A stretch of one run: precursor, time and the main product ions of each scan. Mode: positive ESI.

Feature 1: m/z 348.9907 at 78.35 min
    97.106 (4)
    123.106 (4)
    165.166 (6)
    175.217 (5)
    177.033 (5)
    179.051 (6)
    186.930 (9)
    192.087 (4)
    195.153 (6)
    204.114 (4)
    205.139 (10)
    211.171 (4)
    223.172 (7)
    231.078 (5)
    235.282 (4)
    237.089 (5)
    261.194 (12)
    263.144 (5)
    265.243 (5)
    266.916 (11)
    271.179 (5)
    275.150 (8)
    277.224 (4)
    288.271 (8)
    289.211 (41)
    290.341 (6)
    291.233 (22)
    292.317 (4)
    303.303 (8)
    304.207 (4)
    305.300 (11)
    307.237 (8)
    313.311 (13)
    321.374 (8)
    331.324 (100)
    332.163 (12)

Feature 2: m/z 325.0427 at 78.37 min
    97.089 (3)
    123.078 (5)
    137.124 (4)
    143.011 (3)
    164.125 (3)
    179.089 (5)
    181.133 (19)
    193.170 (8)
    195.232 (4)
    207.198 (5)
    209.031 (5)
    225.150 (6)
    233.244 (4)
    235.173 (5)
    237.177 (11)
    239.202 (3)
    243.081 (10)
    249.150 (6)
    251.205 (11)
    253.157 (5)
    262.258 (3)
    263.220 (7)
    264.160 (18)
    265.073 (87)
    266.076 (22)
    267.136 (37)
    268.163 (7)
    282.218 (4)
    283.228 (12)
    289.352 (17)
    290.348 (5)
    291.321 (4)
    297.329 (3)
    306.266 (37)
    307.245 (100)
    308.202 (13)

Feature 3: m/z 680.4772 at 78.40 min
    312.257 (3)
    324.324 (4)
    407.344 (3)
    546.398 (4)
    549.295 (4)
    550.343 (3)
    561.649 (3)
    563.395 (3)
    565.462 (3)
    568.457 (5)
    574.057 (3)
    580.414 (3)
    592.638 (5)
    595.312 (20)
    596.085 (7)
    598.388 (5)
    599.293 (8)
    603.570 (7)
    606.588 (5)
    608.586 (9)
    616.555 (4)
    618.259 (6)
    620.434 (27)
    621.341 (11)
    622.379 (17)
    623.183 (26)
    624.475 (33)
    635.738 (5)
    636.650 (5)
    637.537 (6)
    644.698 (6)
    645.742 (5)
    649.239 (3)
    662.549 (100)
    663.566 (40)
    671.285 (3)

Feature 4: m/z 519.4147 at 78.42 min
    253.132 (5)
    291.249 (5)
    297.312 (4)
    337.194 (8)
    365.429 (7)
    371.410 (5)
    379.899 (5)
    383.354 (6)
    387.294 (6)
    389.467 (4)
    391.141 (4)
    401.289 (5)
    403.262 (5)
    417.276 (5)
    431.333 (6)
    434.243 (12)
    435.109 (14)
    437.102 (10)
    441.511 (4)
    445.367 (10)
    457.372 (10)
    459.235 (42)
    460.237 (13)
    461.296 (42)
    462.392 (6)
    473.682 (6)
    475.363 (6)
    476.729 (8)
    477.554 (5)
    483.523 (5)
    487.439 (5)
    496.871 (4)
    501.466 (100)
    502.481 (19)
    503.485 (4)
    510.309 (4)

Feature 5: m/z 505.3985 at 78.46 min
    179.109 (7)
    317.245 (5)
    331.310 (6)
    333.339 (4)
    345.276 (5)
    347.145 (4)
    363.201 (8)
    375.233 (5)
    378.346 (4)
    387.237 (5)
    389.336 (5)
    391.345 (6)
    393.243 (7)
    403.393 (4)
    405.414 (4)
    417.327 (6)
    418.229 (6)
    420.053 (7)
    420.996 (9)
    422.985 (8)
    429.249 (4)
    431.348 (8)
    442.401 (4)
    443.491 (7)
    444.655 (6)
    445.311 (39)
    446.244 (7)
    447.239 (34)
    459.538 (4)
    461.384 (9)
    462.363 (7)
    463.243 (4)
    469.326 (13)
    487.406 (100)
    488.368 (31)
    497.069 (31)

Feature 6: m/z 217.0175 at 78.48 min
    59.089 (28)
    60.017 (1)
    94.973 (1)
    111.060 (5)
    114.056 (6)
    115.018 (6)
    123.115 (1)
    124.966 (4)
    129.084 (4)
    130.032 (1)
    133.057 (6)
    134.970 (3)
    153.010 (1)
    155.151 (24)
    157.067 (100)
    158.013 (6)
    159.112 (3)
    160.009 (2)
    173.060 (45)
    175.162 (10)
    175.926 (7)
    181.050 (2)
    185.148 (2)
    189.224 (3)
    193.981 (1)
    198.219 (10)
    199.082 (45)
    199.996 (2)

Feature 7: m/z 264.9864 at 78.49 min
    95.085 (3)
    97.101 (3)
    109.101 (3)
    111.080 (1)
    111.117 (2)
    121.101 (2)
    123.117 (2)
    135.117 (2)
    137.133 (1)
    149.133 (2)
    163.148 (1)
    181.024 (1)
    205.973 (2)
    207.003 (3)
    221.993 (9)
    222.977 (100)
    223.978 (14)
    241.988 (2)
    247.242 (9)
    247.972 (3)
    251.983 (1)
    264.987 (75)

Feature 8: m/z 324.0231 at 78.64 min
    138.001 (2)
    179.027 (4)
    180.025 (1)
    222.977 (18)
    239.000 (3)
    264.003 (46)
    264.987 (100)
    265.086 (2)
    306.170 (1)

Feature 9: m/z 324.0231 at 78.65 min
    100.123 (5)
    123.053 (6)
    137.092 (5)
    139.147 (4)
    153.115 (5)
    177.871 (6)
    179.053 (25)
    180.059 (13)
    207.228 (5)
    208.206 (5)
    209.133 (6)
    217.111 (6)
    218.228 (6)
    223.245 (4)
    235.187 (8)
    236.238 (4)
    239.044 (14)
    246.185 (5)
    251.296 (10)
    261.183 (5)
    263.163 (20)
    264.124 (64)
    265.105 (34)
    266.212 (15)
    267.306 (5)
    268.190 (7)
    278.276 (5)
    279.234 (6)
    281.223 (12)
    282.115 (10)
    287.250 (4)
    288.250 (6)
    296.338 (5)
    305.288 (78)
    306.239 (100)
    307.255 (18)

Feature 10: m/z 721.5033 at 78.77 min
    183.968 (57)
    465.347 (7)
    479.294 (7)
    483.391 (7)
    546.833 (8)
    547.540 (7)
    580.763 (15)
    581.676 (10)
    591.445 (7)
    594.538 (8)
    595.506 (8)
    597.599 (15)
    605.443 (16)
    631.391 (10)
    633.872 (10)
    636.169 (22)
    637.174 (21)
    639.318 (28)
    645.598 (8)
    647.641 (8)
    649.723 (7)
    659.325 (7)
    661.301 (78)
    662.300 (41)
    663.329 (49)
    664.140 (13)
    667.782 (8)
    679.598 (10)
    685.683 (10)
    686.594 (8)
    693.437 (8)
    702.688 (34)
    703.680 (100)
    704.647 (27)
    712.009 (7)
    713.334 (13)

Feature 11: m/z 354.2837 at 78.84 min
    103.019 (100)
    123.056 (1)
    164.109 (1)
    175.079 (47)
    180.187 (2)
    181.145 (2)
    183.079 (1)
    210.129 (1)
    266.207 (1)
    267.037 (2)
    269.192 (2)
    272.142 (2)
    273.072 (2)
    280.238 (1)
    292.361 (2)
    294.229 (6)
    295.123 (4)
    296.103 (2)
    297.143 (2)
    311.742 (2)
    318.295 (2)
    320.384 (1)
    336.288 (23)
    337.257 (30)

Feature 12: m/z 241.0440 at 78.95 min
    95.085 (2)
    109.101 (1)
    111.080 (1)
    121.102 (1)
    121.958 (2)
    122.971 (5)
    123.117 (2)
    135.117 (1)
    138.000 (2)
    138.985 (4)
    139.969 (30)
    139.997 (100)
    140.981 (15)
    141.965 (7)
    158.008 (9)
    162.985 (3)
    162.992 (3)
    163.968 (20)
    163.997 (33)
    165.965 (7)
    172.987 (2)
    177.009 (13)
    180.995 (7)
    181.024 (25)
    181.170 (6)
    181.979 (35)
    182.008 (6)
    182.154 (1)
    182.992 (43)
    187.004 (6)
    195.149 (1)
    199.034 (3)
    213.992 (2)
    223.144 (2)
    223.977 (2)

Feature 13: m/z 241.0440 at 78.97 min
    57.030 (1)
    95.103 (1)
    109.065 (2)
    111.030 (1)
    121.158 (1)
    123.013 (2)
    125.050 (2)
    154.112 (1)
    164.052 (1)
    167.021 (1)
    177.184 (1)
    178.955 (1)
    180.047 (6)
    180.978 (100)
    181.934 (39)
    183.003 (7)
    195.152 (5)
    198.095 (3)
    199.005 (5)
    200.033 (2)
    205.095 (7)
    213.132 (1)
    222.226 (7)
    223.093 (38)
    224.130 (5)

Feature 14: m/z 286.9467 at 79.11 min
    104.992 (100)
    177.067 (9)
    204.860 (1)
    204.956 (3)
    205.043 (2)
    222.871 (2)
    224.967 (1)

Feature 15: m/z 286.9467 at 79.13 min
    104.942 (100)
    129.032 (3)
    155.080 (10)
    159.146 (3)
    163.064 (4)
    171.046 (2)
    172.153 (3)
    177.095 (2)
    184.167 (2)
    185.188 (3)
    189.186 (3)
    191.168 (2)
    197.136 (9)
    205.129 (14)
    209.249 (3)
    211.163 (2)
    213.259 (5)
    225.150 (3)
    226.092 (11)
    227.130 (27)
    229.083 (25)
    230.148 (5)
    231.247 (2)
    233.229 (3)
    241.240 (6)
    242.222 (3)
    244.227 (11)
    245.197 (13)
    246.065 (4)
    250.257 (2)
    251.219 (9)
    252.159 (4)
    259.229 (7)
    268.242 (26)
    269.215 (56)
    270.164 (12)

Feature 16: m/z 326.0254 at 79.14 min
    98.984 (14)
    123.042 (1)
    133.086 (2)
    135.080 (1)
    141.996 (3)
    153.070 (5)
    163.035 (2)
    165.997 (2)
    174.992 (3)
    183.023 (4)
    197.079 (3)
    215.024 (1)
    216.988 (2)
    222.994 (1)
    223.995 (31)
    224.979 (58)
    229.101 (2)
    233.036 (7)
    245.149 (2)
    249.974 (14)
    251.047 (3)
    253.140 (1)
    266.006 (19)
    266.986 (100)
    267.011 (25)
    267.964 (1)
    267.993 (6)
    269.085 (2)

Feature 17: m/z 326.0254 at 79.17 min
    123.040 (4)
    133.050 (8)
    137.007 (5)
    138.965 (2)
    154.997 (2)
    174.912 (6)
    177.100 (7)
    180.958 (3)
    183.010 (9)
    195.126 (2)
    197.059 (13)
    211.089 (4)
    213.074 (2)
    221.087 (2)
    237.189 (2)
    239.161 (5)
    245.111 (8)
    250.971 (42)
    253.178 (14)
    255.144 (3)
    265.309 (4)
    266.082 (6)
    267.002 (100)
    268.136 (6)
    269.164 (6)
    271.259 (2)
    281.177 (3)
    283.151 (3)
    284.324 (2)
    285.039 (13)
    290.219 (4)
    291.306 (3)
    292.342 (3)
    308.247 (16)
    309.159 (41)
    310.245 (10)

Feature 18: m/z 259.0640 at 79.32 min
    59.044 (7)
    76.106 (4)
    124.962 (3)
    135.128 (8)
    139.028 (4)
    139.859 (3)
    145.184 (6)
    147.047 (3)
    157.027 (33)
    161.195 (3)
    163.127 (3)
    171.219 (6)
    173.959 (11)
    175.102 (5)
    180.107 (3)
    182.101 (4)
    183.163 (7)
    184.196 (4)
    185.104 (10)
    198.185 (3)
    199.131 (27)
    200.181 (6)
    201.091 (12)
    202.194 (14)
    212.908 (11)
    214.269 (6)
    215.225 (22)
    216.129 (13)
    217.069 (100)
    223.252 (5)
    224.159 (5)
    227.051 (3)
    231.074 (21)
    240.258 (8)
    241.182 (75)
    242.180 (16)

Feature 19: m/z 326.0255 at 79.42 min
    181.024 (1)
    222.994 (4)
    223.978 (6)
    224.979 (32)
    233.165 (1)
    248.974 (2)
    265.005 (3)
    266.006 (40)
    266.989 (100)

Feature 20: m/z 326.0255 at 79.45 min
    150.061 (2)
    177.116 (3)
    181.070 (8)
    182.025 (4)
    183.118 (3)
    193.050 (6)
    194.187 (2)
    196.046 (3)
    205.246 (4)
    209.115 (3)
    221.103 (2)
    225.079 (3)
    233.274 (3)
    235.102 (3)
    237.108 (6)
    238.229 (5)
    249.116 (3)
    251.223 (5)
    252.187 (4)
    253.130 (3)
    254.194 (3)
    263.159 (5)
    264.191 (4)
    265.876 (100)
    267.008 (28)
    268.116 (8)
    269.199 (4)
    280.344 (7)
    281.353 (2)
    283.268 (3)
    284.123 (6)
    290.241 (9)
    291.271 (4)
    307.260 (43)
    308.200 (49)
    309.250 (15)

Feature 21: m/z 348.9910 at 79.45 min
    95.085 (51)
    98.061 (29)
    104.992 (100)
    109.101 (41)
    116.856 (27)
    123.119 (36)
    175.088 (29)
    184.986 (91)
    189.149 (27)
    219.090 (27)
    247.116 (30)
    248.094 (32)
    288.981 (78)
    289.777 (29)
    308.176 (33)
    313.178 (29)
    330.285 (36)
    331.187 (36)
    331.249 (77)

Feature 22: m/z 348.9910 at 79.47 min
    118.986 (4)
    139.097 (4)
    149.061 (8)
    163.092 (6)
    183.134 (4)
    187.131 (12)
    191.169 (5)
    195.134 (6)
    205.042 (4)
    233.174 (6)
    235.153 (6)
    237.245 (6)
    249.260 (4)
    251.107 (6)
    261.217 (13)
    262.229 (6)
    265.124 (5)
    267.045 (21)
    275.261 (5)
    277.224 (4)
    285.244 (8)
    289.171 (33)
    290.161 (5)
    291.039 (26)
    292.319 (4)
    303.295 (11)
    305.238 (7)
    306.159 (6)
    306.992 (15)
    307.868 (6)
    313.104 (14)
    320.305 (4)
    330.265 (15)
    331.286 (100)
    332.301 (9)
    340.400 (7)

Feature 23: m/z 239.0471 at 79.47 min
    116.968 (40)
    117.971 (17)
    120.973 (1)
    124.112 (1)
    134.979 (4)
    135.982 (2)
    138.001 (43)
    138.985 (3)
    139.112 (1)
    152.989 (2)
    156.011 (3)
    162.001 (23)
    163.967 (1)
    164.144 (1)
    179.027 (71)
    179.075 (1)
    180.011 (4)
    180.995 (32)
    182.154 (8)
    195.036 (46)
    196.040 (100)
    196.169 (2)
    197.040 (43)
    221.202 (2)
    222.186 (3)

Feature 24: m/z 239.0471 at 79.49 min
    97.040 (1)
    124.078 (3)
    133.132 (3)
    134.950 (1)
    137.135 (2)
    138.080 (1)
    154.118 (1)
    161.030 (1)
    164.154 (2)
    175.119 (1)
    177.036 (3)
    178.065 (4)
    178.944 (96)
    180.018 (2)
    181.076 (6)
    182.081 (7)
    193.170 (2)
    194.981 (39)
    195.973 (100)
    196.966 (33)
    203.189 (3)
    211.178 (2)
    220.266 (2)
    221.128 (27)
    222.160 (8)

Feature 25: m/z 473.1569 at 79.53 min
    175.173 (2)
    194.991 (11)
    237.058 (100)
    287.042 (4)
    291.074 (2)
    311.209 (3)
    325.206 (2)
    341.252 (2)
    343.286 (2)
    357.276 (2)
    361.292 (3)
    363.130 (2)
    367.172 (2)
    387.313 (2)
    388.149 (6)
    389.328 (2)
    391.140 (4)
    399.391 (5)
    405.147 (2)
    412.427 (5)
    413.240 (9)
    414.332 (5)
    415.221 (9)
    416.407 (4)
    417.290 (86)
    427.289 (4)
    428.431 (3)
    429.259 (2)
    430.262 (2)
    436.508 (4)
    437.427 (4)
    445.518 (3)
    454.361 (11)
    455.404 (26)
    456.167 (7)
    464.988 (3)

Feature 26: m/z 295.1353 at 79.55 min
    97.096 (4)
    123.035 (7)
    137.048 (4)
    139.121 (2)
    149.153 (3)
    155.092 (3)
    163.057 (4)
    167.056 (3)
    169.070 (5)
    177.114 (3)
    179.040 (23)
    181.129 (4)
    191.150 (2)
    193.136 (7)
    197.149 (5)
    207.143 (6)
    211.181 (2)
    213.032 (3)
    221.106 (7)
    223.189 (6)
    231.274 (2)
    234.149 (3)
    235.176 (23)
    235.962 (3)
    237.055 (27)
    239.113 (5)
    241.268 (2)
    249.219 (4)
    251.175 (7)
    252.044 (4)
    253.207 (15)
    259.262 (9)
    267.262 (4)
    276.308 (8)
    277.195 (100)
    278.208 (15)

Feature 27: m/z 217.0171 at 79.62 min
    59.056 (18)
    109.052 (2)
    111.010 (3)
    114.075 (2)
    114.985 (6)
    116.029 (1)
    125.096 (1)
    129.111 (2)
    130.873 (2)
    132.919 (4)
    135.101 (5)
    138.957 (1)
    143.148 (1)
    155.037 (24)
    156.106 (2)
    157.022 (100)
    157.986 (15)
    158.994 (4)
    171.022 (1)
    173.044 (24)
    173.906 (2)
    175.084 (12)
    175.828 (7)
    181.048 (2)
    183.084 (1)
    189.155 (5)
    194.070 (2)
    199.039 (36)
    200.072 (3)

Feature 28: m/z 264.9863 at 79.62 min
    95.085 (3)
    97.101 (3)
    109.101 (2)
    111.080 (1)
    111.117 (2)
    121.101 (2)
    123.117 (2)
    135.117 (2)
    137.133 (1)
    149.133 (2)
    151.148 (1)
    163.149 (1)
    205.974 (1)
    207.003 (2)
    221.993 (8)
    222.977 (100)
    223.978 (15)
    241.988 (2)
    247.242 (8)
    247.972 (3)
    251.983 (1)
    264.987 (79)

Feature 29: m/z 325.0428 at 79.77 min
    109.124 (3)
    123.078 (5)
    137.087 (3)
    167.176 (2)
    179.179 (6)
    180.165 (4)
    181.113 (14)
    183.169 (4)
    193.053 (10)
    194.139 (2)
    197.141 (3)
    209.267 (4)
    210.239 (3)
    211.120 (2)
    222.248 (3)
    223.113 (4)
    227.205 (3)
    237.166 (8)
    239.142 (3)
    243.055 (7)
    247.248 (2)
    251.194 (9)
    252.220 (3)
    265.070 (81)
    266.032 (20)
    267.107 (23)
    269.308 (4)
    281.336 (4)
    282.287 (4)
    283.226 (12)
    289.327 (10)
    293.362 (2)
    295.291 (3)
    306.380 (25)
    307.267 (100)
    308.247 (9)

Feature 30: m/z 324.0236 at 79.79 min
    137.038 (5)
    151.126 (6)
    165.079 (5)
    178.975 (21)
    180.033 (14)
    180.937 (7)
    192.044 (6)
    194.779 (6)
    208.050 (5)
    211.211 (5)
    221.137 (8)
    225.014 (7)
    235.157 (8)
    236.134 (9)
    237.239 (7)
    238.125 (6)
    239.108 (13)
    250.305 (5)
    251.197 (5)
    252.137 (6)
    261.253 (13)
    264.067 (53)
    265.027 (49)
    266.061 (15)
    267.137 (11)
    278.140 (5)
    279.201 (6)
    281.196 (18)
    282.160 (9)
    288.351 (6)
    289.138 (8)
    296.296 (6)
    301.209 (4)
    305.223 (87)
    306.184 (100)
    307.165 (35)

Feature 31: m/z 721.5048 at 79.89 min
    124.999 (3)
    135.058 (2)
    146.982 (3)
    163.930 (3)
    184.073 (100)
    185.077 (11)
    188.909 (3)
    193.840 (3)
    228.813 (3)
    237.163 (2)
    273.041 (2)
    303.073 (3)
    304.067 (2)
    316.908 (3)
    400.997 (7)
    423.316 (2)
    546.602 (3)
    686.252 (3)

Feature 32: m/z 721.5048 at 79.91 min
    184.053 (70)
    185.082 (14)
    465.453 (13)
    469.502 (13)
    485.522 (14)
    491.463 (19)
    493.547 (21)
    533.375 (16)
    539.584 (18)
    547.708 (14)
    559.445 (20)
    574.972 (21)
    580.597 (18)
    589.526 (13)
    597.568 (21)
    606.755 (21)
    619.591 (13)
    633.158 (21)
    636.402 (19)
    637.244 (20)
    639.367 (40)
    644.014 (13)
    658.619 (13)
    659.586 (18)
    660.909 (21)
    661.516 (88)
    662.480 (33)
    663.393 (83)
    664.413 (13)
    679.718 (14)
    684.607 (15)
    685.704 (23)
    692.264 (16)
    702.885 (43)
    703.794 (100)
    704.801 (17)

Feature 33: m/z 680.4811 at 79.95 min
    265.176 (4)
    297.268 (5)
    300.287 (4)
    323.281 (4)
    325.226 (5)
    409.337 (6)
    429.832 (5)
    447.376 (5)
    478.771 (6)
    498.504 (6)
    517.096 (4)
    548.412 (5)
    550.647 (5)
    568.391 (10)
    575.458 (9)
    592.600 (8)
    593.418 (8)
    595.206 (27)
    596.256 (7)
    598.345 (10)
    599.313 (7)
    606.590 (11)
    619.865 (12)
    620.502 (22)
    621.336 (18)
    622.303 (22)
    623.055 (26)
    624.440 (47)
    635.649 (4)
    637.575 (6)
    644.797 (11)
    662.013 (38)
    662.656 (100)
    663.529 (55)
    664.463 (5)
    672.250 (4)

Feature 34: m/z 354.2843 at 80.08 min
    103.017 (100)
    175.005 (47)
    177.124 (1)
    182.004 (1)
    222.198 (1)
    266.263 (2)
    267.225 (2)
    269.070 (1)
    270.217 (1)
    271.999 (1)
    292.285 (1)
    294.163 (5)
    295.074 (3)
    296.118 (4)
    311.156 (1)
    312.232 (1)
    312.995 (2)
    318.166 (3)
    319.299 (1)
    335.133 (1)
    336.278 (22)
    337.235 (27)

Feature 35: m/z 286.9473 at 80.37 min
    98.984 (2)
    104.992 (100)
    155.067 (1)
    160.976 (2)
    177.067 (15)
    194.016 (1)
    204.861 (2)
    204.957 (2)
    205.044 (2)
    208.033 (2)
    222.872 (2)
    224.965 (1)
    268.914 (1)
    269.190 (1)

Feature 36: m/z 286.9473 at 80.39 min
    104.924 (100)
    123.092 (2)
    143.106 (3)
    155.098 (3)
    161.132 (3)
    163.094 (3)
    166.060 (3)
    172.047 (3)
    177.092 (4)
    185.082 (3)
    191.125 (4)
    197.085 (2)
    202.975 (3)
    204.141 (3)
    204.984 (14)
    213.156 (7)
    225.191 (3)
    226.170 (16)
    227.063 (13)
    228.084 (7)
    228.996 (23)
    230.108 (4)
    231.141 (2)
    240.171 (4)
    242.143 (2)
    243.120 (11)
    244.077 (10)
    245.139 (7)
    251.142 (3)
    255.021 (4)
    257.090 (3)
    259.169 (3)
    265.257 (3)
    268.096 (22)
    269.135 (35)
    270.125 (12)

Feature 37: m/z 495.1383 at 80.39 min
    217.019 (2)
    259.065 (100)
    327.078 (2)
    383.141 (16)
    439.203 (52)

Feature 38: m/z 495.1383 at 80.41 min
    259.044 (100)
    259.929 (1)
    267.147 (1)
    293.292 (1)
    307.167 (1)
    363.283 (1)
    365.261 (1)
    378.336 (1)
    383.252 (6)
    406.431 (1)
    407.368 (2)
    410.264 (3)
    411.330 (1)
    413.355 (5)
    417.363 (2)
    421.455 (2)
    433.517 (1)
    434.656 (4)
    435.455 (11)
    436.490 (2)
    437.401 (5)
    438.502 (3)
    439.259 (100)
    449.426 (1)
    451.471 (2)
    452.469 (2)
    453.388 (2)
    459.499 (3)
    476.522 (10)
    477.430 (20)
    478.378 (4)
    486.312 (1)

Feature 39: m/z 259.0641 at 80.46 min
    116.113 (4)
    119.091 (5)
    121.086 (6)
    132.990 (7)
    134.946 (6)
    139.062 (4)
    151.000 (4)
    156.888 (56)
    159.099 (5)
    167.009 (4)
    170.964 (6)
    175.188 (16)
    177.025 (20)
    181.145 (9)
    181.852 (4)
    184.231 (4)
    185.152 (14)
    187.113 (4)
    188.073 (5)
    189.197 (7)
    197.122 (13)
    199.057 (60)
    201.077 (29)
    203.201 (6)
    213.228 (15)
    214.140 (5)
    215.070 (10)
    216.144 (15)
    216.941 (87)
    223.157 (14)
    225.078 (4)
    227.181 (6)
    240.193 (38)
    241.193 (100)
    242.137 (19)
    243.109 (4)

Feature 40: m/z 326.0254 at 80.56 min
    98.984 (14)
    104.992 (1)
    123.041 (1)
    133.085 (1)
    137.057 (2)
    137.106 (1)
    141.996 (2)
    153.070 (4)
    163.034 (2)
    174.992 (3)
    183.023 (2)
    197.079 (2)
    207.975 (1)
    215.025 (1)
    216.988 (1)
    223.995 (26)
    224.979 (54)
    229.101 (2)
    233.036 (7)
    245.151 (2)
    249.974 (14)
    251.047 (4)
    253.142 (1)
    266.005 (17)
    266.986 (100)
    267.010 (22)
    267.963 (2)
    267.993 (8)

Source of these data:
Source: Homo sapiens
Mass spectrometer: LTQ Orbitrap Velos
This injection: material: Calu-3 2B4 cells; treatment: MERS-CoV delta35 mutant infection; method: lipidomics, positive mode; time: 7 hours
Title: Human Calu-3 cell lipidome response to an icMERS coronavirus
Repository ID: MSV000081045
